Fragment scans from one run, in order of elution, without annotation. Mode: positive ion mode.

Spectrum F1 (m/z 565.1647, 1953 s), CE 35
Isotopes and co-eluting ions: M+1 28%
[205.0903]=100|[188.0007]=51|[546.1528]=29|[435.2146]=26|[547.1502]=21
[444.3704]=21|[544.6542]=18|[523.9340]=13|[553.9460]=11|[538.1744]=9

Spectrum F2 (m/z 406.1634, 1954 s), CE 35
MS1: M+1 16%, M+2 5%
[259.1139]=100|[277.0880]=17|[317.1711]=4|[388.1741]=3

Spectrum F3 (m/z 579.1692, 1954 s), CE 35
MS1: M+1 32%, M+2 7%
[417.1353]=100|[255.0860]=44|[560.3869]=3

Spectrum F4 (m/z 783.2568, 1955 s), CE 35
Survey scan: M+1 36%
[579.1940]=100|[417.2827]=4|[595.2457]=3|[771.1943]=3|[774.1004]=3

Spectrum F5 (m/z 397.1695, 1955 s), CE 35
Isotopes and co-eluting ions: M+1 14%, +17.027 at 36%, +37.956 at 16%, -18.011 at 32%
[379.0486]=100|[316.1432]=9|[205.0464]=7|[353.2475]=6|[351.1784]=6
[356.3751]=5|[306.7680]=4|[268.1439]=4

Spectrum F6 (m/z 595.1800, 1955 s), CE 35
[204.9596]=100|[534.2588]=66|[467.8489]=37|[187.9067]=36|[560.8653]=31
[537.9280]=29|[433.3099]=22|[563.7318]=19|[577.3537]=19|[490.1027]=19

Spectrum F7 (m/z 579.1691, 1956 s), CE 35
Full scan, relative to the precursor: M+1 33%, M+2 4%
[417.1502]=100|[255.0825]=46|[560.2896]=4

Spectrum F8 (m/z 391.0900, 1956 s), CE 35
[149.0233]=100|[181.0887]=99|[278.9101]=95|[372.8727]=69|[166.9081]=67
[260.9073]=44|[198.1405]=21|[368.0301]=20|[381.8705]=15|[304.7541]=12

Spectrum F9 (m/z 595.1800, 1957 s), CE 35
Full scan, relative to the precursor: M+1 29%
[205.0768]=100|[577.6541]=26|[574.4268]=25|[490.8428]=23|[562.3953]=20
[544.6239]=18|[188.1216]=17|[548.3231]=17|[565.6482]=14|[511.6744]=14

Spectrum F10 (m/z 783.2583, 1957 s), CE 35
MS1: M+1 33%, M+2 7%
[579.2117]=100|[766.7465]=7|[765.2658]=6|[417.0283]=5|[734.7274]=4
[690.5329]=3|[717.0771]=3|[379.9233]=2|[266.7950]=2

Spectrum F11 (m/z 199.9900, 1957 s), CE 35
[158.9434]=100|[154.1122]=16|[155.9614]=6|[163.9725]=3|[172.0551]=3
[97.9872]=2|[182.1045]=2

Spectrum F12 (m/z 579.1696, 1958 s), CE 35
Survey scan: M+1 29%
[417.1733]=100|[255.0518]=39

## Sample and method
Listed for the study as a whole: food metagenome, blank sample
Instrument: LTQ-FT (Thermo Fisher Scientific)
Sample: organism: food metagenome; food: Tofu
Data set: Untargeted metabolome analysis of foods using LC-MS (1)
